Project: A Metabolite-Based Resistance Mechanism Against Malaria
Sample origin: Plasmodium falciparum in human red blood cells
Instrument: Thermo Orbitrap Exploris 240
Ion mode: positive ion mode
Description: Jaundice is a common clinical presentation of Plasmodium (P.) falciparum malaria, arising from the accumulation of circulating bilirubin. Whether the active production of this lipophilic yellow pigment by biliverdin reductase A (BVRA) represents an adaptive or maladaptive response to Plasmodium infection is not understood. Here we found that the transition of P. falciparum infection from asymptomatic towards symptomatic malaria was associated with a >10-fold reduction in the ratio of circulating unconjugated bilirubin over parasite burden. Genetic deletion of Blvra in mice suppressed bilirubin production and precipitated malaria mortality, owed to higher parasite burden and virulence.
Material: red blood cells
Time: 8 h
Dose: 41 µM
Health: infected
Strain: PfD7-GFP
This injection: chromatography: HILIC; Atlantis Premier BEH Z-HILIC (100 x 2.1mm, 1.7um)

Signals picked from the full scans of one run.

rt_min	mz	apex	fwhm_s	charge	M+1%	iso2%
5.01	819.2106	4.2e4	13	-	-	-
5.01	190.9790	4.1e4	47	-	-	-
5.01	172.1523	4.1e4	11	-	-	-
5.02	120.1017	4.8e4	50	-	-	-
5.02	232.1290	4.2e4	8	-	-	-
5.04	204.1156	3.2e5	11	-	-	-
5.04	204.1119	9.5e4	15	-	-	-
5.05	132.0795	4.2e4	18	-	-	-
5.07	92.1100	4.9e5	11	-	-	-
5.07	181.9880	1.3e5	91	-	-	-
5.07	145.0494	8.2e4	20	-	-	-
5.07	309.1376	5.4e4	20	-	-	-
5.07	353.0313	4.7e4	19	-	-	-
5.08	240.1227	3.8e5	18	1	16	-
5.10	132.1048	4.9e5	17	-	-	-
5.10	204.1290	4.8e5	21	-	-	-
5.10	162.1123	5.4e4	24	-	-	-
5.10	375.0819	4.4e4	10	-	-	-
5.11	158.1173	3.0e5	16	1	11	-
5.11	461.3579	2.3e5	25	-	-	-
5.11	85.0278	6.1e4	27	-	-	-
5.11	663.4527	5.9e4	58	-	-	-
5.13	234.0267	1.8e5	16	-	-	-
5.13	794.5468	6.4e4	23	1	53	-
5.13	770.2551	6.1e4	15	-	-	-
5.13	132.1214	5.1e4	15	-	-	-
5.13	132.0899	5.0e4	23	-	-	-
5.14	85.0283	9.9e4	20	-	-	-
5.14	362.1129	5.3e4	15	-	-	-
5.14	470.2602	5.3e4	10	-	-	-
5.14	383.1380	5.3e4	16	-	-	-
5.14	819.2909	4.7e4	24	-	-	-
5.16	138.1155	2.8e5	19	-	-	-
5.16	754.2871	2.8e5	18	1	40	-
5.16	133.0987	2.5e5	11	-	-	-
5.16	275.0533	1.8e5	18	-	-	-
5.16	243.1700	1.2e5	18	-	-	-
5.16	61.0403	8.5e4	7	-	-	-
5.16	462.3614	7.3e4	19	-	-	-
5.16	785.2259	6.7e4	15	1	52	-
5.16	139.1152	6.4e4	8	-	-	-
5.16	85.0268	4.9e4	21	-	-	-
5.17	204.1177	4.6e5	15	-	-	-
5.17	745.2748	1.9e5	16	1	47	-
5.17	173.1282	1.1e5	14	-	-	-
5.17	83.0305	5.5e4	15	-	-	-
5.17	450.2104	5.0e4	6	-	-	-
5.19	319.1158	1.9e5	12	1	19	41
5.19	204.1325	1.5e5	12	-	-	-
5.19	769.2519	1.2e5	18	-	-	-
5.19	447.2020	8.7e4	10	-	-	-
5.19	277.0487	8.1e4	16	-	-	-
5.19	269.0878	7.1e4	15	-	-	-
5.19	235.0246	5.3e4	16	-	-	-
5.19	257.0065	4.9e4	13	-	-	-
5.21	341.0977	7.4e4	14	-	-	-
5.21	365.1211	4.6e4	13	-	-	-
5.22	185.9831	4.7e5	22	-	-	-
5.22	60.0443	4.1e5	4	-	-	-
5.22	206.1295	2.1e5	20	-	-	-
5.22	619.1631	1.1e5	19	1	54	-
5.22	360.1987	7.2e4	10	-	-	-
5.22	139.1235	6.3e4	6	-	-	-
5.22	276.0511	5.8e4	19	-	-	-
5.22	313.1251	5.3e4	13	-	-	-
5.22	520.3320	5.1e4	6	-	-	-
5.22	206.0245	4.1e4	19	-	-	-
5.24	132.1064	1.8e5	14	-	-	-
5.24	64.0157	1.1e5	65	-	-	-
5.24	212.1061	7.1e4	38	-	-	-
5.24	616.1500	5.8e4	16	-	-	-
5.24	804.1884	5.4e4	18	-	-	-
5.24	132.1113	5.2e4	16	-	-	-
5.24	188.9783	3.8e4	44	-	-	-
5.25	132.1074	1.6e5	11	-	-	-
5.25	307.0435	1.2e5	14	-	-	-
5.25	132.1229	5.4e4	10	-	-	-
5.25	616.2076	5.3e4	7	-	-	-
5.25	204.1375	5.0e4	17	-	-	-
5.25	397.1535	4.9e4	19	-	-	-
5.25	142.0973	4.4e4	44	-	-	-
5.25	299.1630	4.0e4	11	-	-	-
5.27	60.0443	3.8e5	11	-	-	-
5.27	147.0762	5.2e4	8	-	-	-
5.27	280.2631	3.8e4	25	-	-	-
5.28	195.1224	3.1e5	13	-	-	-
5.31	209.0916	5.9e4	16	-	-	-
5.31	720.2339	4.4e4	44	-	-	-
5.33	114.0912	3.8e4	30	-	-	-
5.34	195.1225	3.9e5	6	-	-	-
5.34	160.0966	4.6e4	13	-	-	-
5.36	192.1228	2.3e5	86	-	-	-
5.36	202.1436	9.6e4	17	-	-	-
5.36	374.3008	9.4e4	11	-	-	-
5.38	159.1490	1.4e5	14	1	11	-
5.38	243.2792	7.4e4	35	-	-	-
5.38	265.1009	4.2e4	7	-	-	-
5.39	184.9853	3.9e5	30	-	-	-
5.39	142.0861	5.3e4	16	-	-	-
5.41	194.1173	1.5e5	10	-	-	-
5.42	293.1356	1.1e5	21	-	-	-
5.44	701.1403	1.1e5	42	1	26	-
5.44	262.0854	8.4e4	17	-	-	-
5.44	330.0880	5.8e4	15	-	-	-
5.47	260.1060	7.3e4	19	-	-	-
5.50	144.0977	2.7e5	8	-	-	-
5.51	700.1370	2.6e5	44	-	-	-
5.51	294.1280	4.5e4	19	-	-	-
5.51	770.2555	4.1e4	15	-	-	-
5.54	745.2749	1.1e5	21	-	-	-
5.54	265.1017	8.3e4	23	-	-	-
5.54	542.2059	5.1e4	14	-	-	-
5.54	139.1151	4.9e4	18	-	-	-
5.54	144.1130	4.4e4	7	-	-	-
5.54	144.0883	4.0e4	7	-	-	-
5.56	260.1238	1.3e5	13	-	-	-
5.56	132.1217	5.2e4	14	-	-	-
5.58	755.2906	8.7e4	20	-	-	-
5.58	785.2259	7.6e4	16	-	-	-
5.59	217.1544	9.1e4	13	-	-	-
5.59	132.0811	5.3e4	15	-	-	-
5.59	500.2706	3.8e4	23	-	-	-
5.59	170.0922	3.8e4	14	-	-	-
5.61	132.0984	4.0e5	10	-	-	-
5.61	234.0268	1.4e5	21	-	-	-
5.61	144.0476	9.2e4	17	-	-	-
5.61	156.1129	6.3e4	51	-	-	-
5.62	69.0698	2.4e5	17	-	-	-
5.62	133.0987	2.4e5	10	-	-	-
5.62	145.0987	1.9e5	12	-	-	-
5.62	175.0863	1.2e5	14	-	-	-
5.62	139.1225	1.1e5	9	-	-	-
5.62	116.0817	1.0e5	13	-	-	-
5.62	836.2596	8.3e4	13	-	-	-
5.62	236.0222	7.2e4	20	-	-	-
5.62	244.0925	7.1e4	15	-	-	-
5.62	276.0511	6.4e4	15	-	-	-
5.62	281.0295	5.6e4	14	-	-	-
5.62	319.2223	5.4e4	19	-	-	-
5.62	257.0066	5.2e4	13	-	-	-
5.62	786.2288	3.9e4	8	-	-	-
5.64	272.9805	7.3e4	18	-	-	-
5.64	277.0488	6.9e4	13	-	-	-
5.64	259.1761	6.4e4	9	-	-	-
5.64	451.2080	6.3e4	10	-	-	-
5.64	138.1219	6.3e4	16	-	-	-
5.64	321.1112	6.2e4	16	-	-	-
5.64	408.1058	6.0e4	12	-	-	-
5.64	87.0931	5.3e4	6	-	-	-
5.64	447.2021	5.2e4	16	-	-	-
5.64	225.1265	4.6e4	23	-	-	-
5.64	192.0395	4.6e4	23	-	-	-
5.64	222.0890	4.5e4	15	-	-	-
5.65	235.0247	6.6e4	13	-	-	-
5.65	341.0977	5.8e4	15	-	-	-
5.65	309.1781	5.3e4	11	-	-	-
5.65	794.5468	5.0e4	20	-	-	-
5.65	243.0737	4.9e4	9	-	-	-
5.65	91.1067	4.5e4	10	-	-	-
5.67	138.1156	2.9e5	18	-	-	-
5.67	90.0548	1.9e5	221	-	-	-
5.67	319.1157	1.7e5	13	-	-	-
5.67	80.0493	7.6e4	23	-	-	-
5.67	204.0866	4.3e4	25	-	-	-
5.68	754.2872	2.0e5	20	-	-	-
5.68	360.1985	1.5e5	17	-	-	-
5.68	527.2492	6.3e4	15	-	-	-
5.68	265.1654	6.2e4	6	-	-	-
5.68	140.9616	5.5e4	12	-	-	-
5.68	357.0716	5.2e4	9	-	-	-
5.68	320.1136	5.1e4	7	-	-	-
5.68	746.2782	4.8e4	22	-	-	-
5.68	319.0358	4.2e4	14	-	-	-
5.68	571.4599	3.8e4	14	-	-	-
5.70	79.0211	4.9e5	5	-	-	-
5.70	276.1008	4.7e5	21	-	-	-
5.70	409.2094	1.1e5	11	-	-	-
5.70	84.0803	8.4e4	7	-	-	-
5.70	144.1245	7.8e4	10	-	-	-
5.70	144.1111	7.3e4	10	-	-	-
5.70	837.2634	4.8e4	16	-	-	-
5.70	314.0567	4.4e4	12	-	-	-
5.70	326.1329	4.3e4	17	-	-	-
5.70	163.0976	3.9e4	11	-	-	-
5.71	279.1336	2.1e5	15	1	18	-
5.71	447.2555	1.4e5	11	1	23	-
5.71	260.0528	8.2e4	6	-	-	-
5.71	274.1217	8.1e4	25	-	-	-
5.71	212.1490	3.9e4	12	-	-	-
5.73	122.0710	4.4e5	12	1	8	-
5.73	266.1186	1.1e5	9	-	-	-
5.73	122.0688	6.1e4	15	-	-	-
5.73	244.0788	5.6e4	7	-	-	-
5.73	308.1219	4.6e4	14	-	-	-
5.74	83.0602	2.3e5	27	-	-	-
5.74	309.1183	2.1e5	7	1	19	-
5.74	266.1084	1.4e5	12	1	16	68
5.74	267.1270	1.2e5	7	-	-	-
5.76	759.2699	2.6e5	20	1	53	17
5.76	166.0836	2.3e5	21	-	-	-
5.76	144.1070	1.8e5	14	-	-	-
5.76	144.1083	1.5e5	12	-	-	-
5.76	368.2193	5.6e4	33	-	-	-
5.78	144.0786	7.0e4	12	-	-	-
5.78	144.1278	4.6e4	12	-	-	-
5.78	73.0759	4.6e4	74	-	-	-
5.78	144.1475	3.9e4	14	-	-	-
5.79	111.0915	3.1e5	10	-	-	-
5.79	194.1172	2.8e5	6	-	-	-
5.79	190.1435	2.1e5	10	-	-	-
5.79	189.0736	1.3e5	4	-	-	-
5.79	329.2066	9.7e4	8	-	-	-
5.79	144.1097	8.7e4	13	-	-	-
5.81	374.3008	8.8e4	8	1	33	-
5.82	388.3163	4.4e4	15	-	-	-
5.84	277.1043	1.3e5	24	-	-	-
5.85	79.0210	3.8e5	22	-	-	-
5.85	111.0915	3.3e5	4	-	-	-
5.85	162.1234	2.5e5	5	-	-	-
5.85	156.0418	2.0e5	4	-	-	-
5.85	233.0783	7.8e4	61	-	-	-
5.87	79.0211	3.7e5	3	-	-	-
5.87	178.0860	9.9e4	11	-	-	-
5.88	382.1901	6.2e4	9	-	-	-
5.90	184.9852	3.9e5	4	-	-	-
5.90	194.1172	3.7e5	7	-	-	-
5.90	261.1805	1.8e5	11	1	16	-
5.90	520.2507	6.8e4	10	-	-	-
5.91	195.1225	3.8e5	96	-	-	-
5.91	159.0914	8.9e4	13	-	-	-
5.91	307.0219	6.1e4	11	-	-	-
5.91	308.0198	4.6e4	12	-	-	-
5.93	636.3341	7.2e4	12	-	-	-
5.93	374.2141	4.4e4	17	-	-	-
5.94	229.1466	5.1e4	10	-	-	-
5.96	303.1910	4.9e5	10	1	16	-
5.96	194.1172	3.4e5	13	-	-	-
5.96	164.1279	1.7e5	14	1	11	-
5.98	118.1013	5.8e4	12	-	-	-
6.01	118.0819	2.8e5	9	-	-	-
6.01	90.0547	1.9e5	19	-	-	-
6.01	118.0799	1.9e5	12	-	-	-
6.01	733.2544	1.7e5	19	1	44	-
6.01	229.1468	6.8e4	20	-	-	-
6.02	361.2189	1.2e5	17	-	-	-
6.02	588.2112	4.6e4	13	-	-	-
6.02	442.3367	3.8e4	29	-	-	-
6.04	184.1329	4.9e5	5	-	-	-
6.04	338.1430	4.3e5	30	1	19	-
6.04	177.1424	1.6e5	17	-	-	-
6.04	118.0789	1.4e5	4	-	-	-
6.04	118.0918	1.3e5	17	-	-	-
6.04	118.0682	1.3e5	5	-	-	-
6.04	118.0774	8.7e4	13	-	-	-
6.04	116.0705	7.9e4	52	-	-	-
6.04	151.0350	4.0e4	25	-	-	-
6.04	89.0707	3.9e4	16	-	-	-
6.05	184.9852	4.8e5	10	-	-	-
6.05	433.2398	7.6e4	14	-	-	-
6.05	118.1057	6.1e4	5	-	-	-
6.05	118.0979	6.0e4	11	-	-	-
6.05	372.0806	5.0e4	10	-	-	-
6.05	84.0805	4.1e4	13	-	-	-
6.05	118.0634	4.1e4	16	-	-	-
6.07	119.0829	3.7e5	17	1	7	-
6.07	118.0910	2.5e5	7	-	-	-
6.07	299.1345	1.7e5	16	1	22	-
6.07	118.0687	1.2e5	11	-	-	-
6.07	257.1468	9.6e4	9	-	-	-
6.07	118.0721	6.5e4	9	-	-	-
6.07	455.2218	6.4e4	6	-	-	-
6.07	142.9910	4.2e4	6	-	-	-
6.07	317.1582	4.1e4	18	-	-	-
6.08	140.0680	2.1e5	19	-	-	-
6.08	146.0922	1.3e5	16	-	-	-
6.08	229.1619	6.7e4	15	-	-	-
6.08	230.1514	6.5e4	24	-	-	-
6.10	346.2331	1.5e5	12	1	20	-
6.10	229.1483	5.1e4	11	-	-	-
6.10	196.1258	4.3e4	46	-	-	-
6.12	358.2331	1.2e5	9	1	26	-
6.12	273.1207	8.0e4	11	-	-	-
6.13	184.0900	1.7e5	14	1	11	-
6.15	215.1387	5.9e4	13	-	-	-
6.16	118.0901	2.7e5	16	-	-	-
6.18	194.1172	3.7e5	4	-	-	-
6.18	180.0079	4.8e4	13	-	-	-
6.19	177.1343	3.2e5	7	1	10	-
6.19	83.0602	2.0e5	36	-	-	-
6.19	104.0526	7.9e4	8	-	-	-
6.19	190.1070	6.6e4	10	-	-	-
6.21	130.1588	3.4e5	32	-	-	-
6.22	171.1489	2.5e5	60	-	-	-
6.25	162.0758	1.0e5	11	-	-	-
6.27	170.1173	1.2e5	13	-	-	-
6.27	158.0677	9.9e4	11	-	-	-
6.27	614.2709	9.5e4	13	1	40	-
6.27	278.1165	6.8e4	9	-	-	-
6.27	389.3116	4.6e4	10	-	-	-
6.28	130.1588	3.8e5	5	-	-	-
6.28	133.0315	2.6e5	11	1	7	-
6.28	60.0555	1.6e5	11	-	-	-
6.28	104.0526	1.5e5	7	-	-	-
6.28	374.3008	1.4e5	42	1	20	-
6.28	138.0484	1.2e5	10	-	-	-
6.28	155.0685	9.4e4	11	-	-	-
6.28	109.0631	7.1e4	9	-	-	-
6.28	190.1434	6.9e4	9	-	-	-
6.28	388.3165	6.4e4	34	-	-	-
6.28	707.4899	6.3e4	13	1	42	-
6.28	155.0749	4.4e4	10	-	-	-
6.28	765.2263	4.2e4	10	1	60	-
6.28	203.2226	3.9e4	13	-	-	-
6.30	241.1461	7.9e4	19	-	-	-
6.30	251.9832	6.1e4	12	-	-	-
6.30	241.1649	4.0e4	19	-	-	-
6.30	151.0574	3.9e4	7	-	-	-
6.31	202.1435	4.1e4	20	-	-	-
6.33	212.1060	6.0e4	14	-	-	-
6.33	706.2183	4.7e4	14	-	-	-
6.35	194.1172	4.1e5	10	-	-	-
6.35	79.0210	3.6e5	20	-	-	-
6.35	70.0650	4.7e4	14	-	-	-
6.36	145.1334	1.3e5	13	-	-	-
6.36	150.1122	5.9e4	13	-	-	-
6.38	72.0806	1.5e5	25	-	-	-
6.38	174.1122	8.0e4	10	-	-	-
6.39	146.1135	2.9e5	4	1	20	4
6.39	226.0119	5.3e4	82	-	-	-
6.39	332.3258	4.5e4	11	-	-	-
6.41	79.0211	2.8e5	6	-	-	-
6.42	87.0439	8.7e4	10	-	-	-
6.42	203.1387	4.4e4	13	-	-	-
6.42	433.2650	4.1e4	7	-	-	-
6.44	145.1082	7.7e4	12	-	-	-
6.45	146.1143	3.2e5	6	-	-	-
6.45	146.1125	1.2e5	12	-	-	-
6.45	476.2496	1.0e5	8	1	21	-
6.45	146.1111	6.3e4	6	-	-	-
6.47	170.0922	6.7e4	9	-	-	-
6.47	188.1335	5.1e4	8	-	-	-
6.47	185.9884	3.9e4	12	-	-	-
6.47	118.1224	3.9e4	54	-	-	-
6.48	251.0693	3.1e5	14	1	9	-
6.48	97.0758	1.0e5	50	-	-	-
6.48	188.1225	4.5e4	8	-	-	-
6.48	188.1327	4.3e4	7	-	-	-
6.51	76.0392	1.6e5	62	-	-	-
6.51	223.0307	1.2e5	11	-	-	-
6.53	530.2811	3.9e4	34	-	-	-
6.55	130.1588	4.3e5	11	1	11	-
6.55	79.0210	3.1e5	10	-	-	-
6.56	414.2341	4.0e4	8	-	-	-
6.58	186.1122	3.0e5	9	1	11	-
6.59	90.0911	1.2e5	60	-	-	-
6.59	241.1607	1.0e5	30	-	-	-
6.62	186.9807	2.5e5	52	-	-	-
6.62	185.9884	4.3e4	7	-	-	-
6.64	393.3386	8.5e4	20	-	-	-
6.64	139.9877	6.8e4	93	-	-	-
6.64	232.1096	6.1e4	7	-	-	-
6.65	132.1017	4.3e5	15	-	-	-
6.65	83.0602	1.9e5	44	-	-	-
6.65	115.1228	1.6e5	22	-	-	-
6.65	241.1478	1.1e5	7	-	-	-
6.65	97.0758	1.0e5	22	-	-	-
6.65	240.1802	8.4e4	33	-	-	-
6.65	115.0864	5.9e4	24	-	-	-
6.65	217.1042	4.9e4	20	-	-	-
6.67	375.3212	8.3e4	20	-	-	-
6.67	158.1173	5.3e4	13	-	-	-
6.69	233.1492	6.5e4	8	-	-	-
6.70	100.1119	1.5e5	86	-	-	-
6.70	176.1338	8.3e4	5	-	-	-
6.70	202.1435	6.8e4	8	-	-	-
6.70	151.0963	6.6e4	92	-	-	-
6.70	84.0806	4.3e4	8	-	-	-
6.73	130.0861	2.8e5	3	-	-	-
6.73	212.1060	6.0e4	15	-	-	-
6.73	177.1250	4.6e4	7	-	-	-
6.73	174.9565	4.0e4	32	-	-	-
6.73	205.9614	3.9e4	8	-	-	-
6.75	168.1129	9.7e4	10	-	-	-
6.75	745.2183	9.4e4	6	1	42	-
6.75	346.1968	8.8e4	6	-	-	-
6.75	273.9991	7.3e4	6	-	-	-
6.75	174.0135	5.7e4	7	-	-	-
6.75	130.0497	4.7e4	6	-	-	-
6.76	76.0940	2.6e5	5	-	-	-
6.76	278.1165	2.3e5	8	1	11	-
6.76	168.0686	1.2e5	38	-	-	-
6.76	241.1471	9.5e4	22	-	-	-
6.76	176.1229	6.7e4	10	-	-	-
6.76	189.9874	6.5e4	7	-	-	-
6.78	217.1543	4.0e4	8	-	-	-
6.79	84.0806	9.3e4	6	-	-	-
6.79	706.2187	5.4e4	21	1	32	-
6.81	194.1173	3.4e5	11	-	-	-
6.82	148.0966	1.1e5	13	-	-	-
6.82	700.1370	5.8e4	19	1	56	-
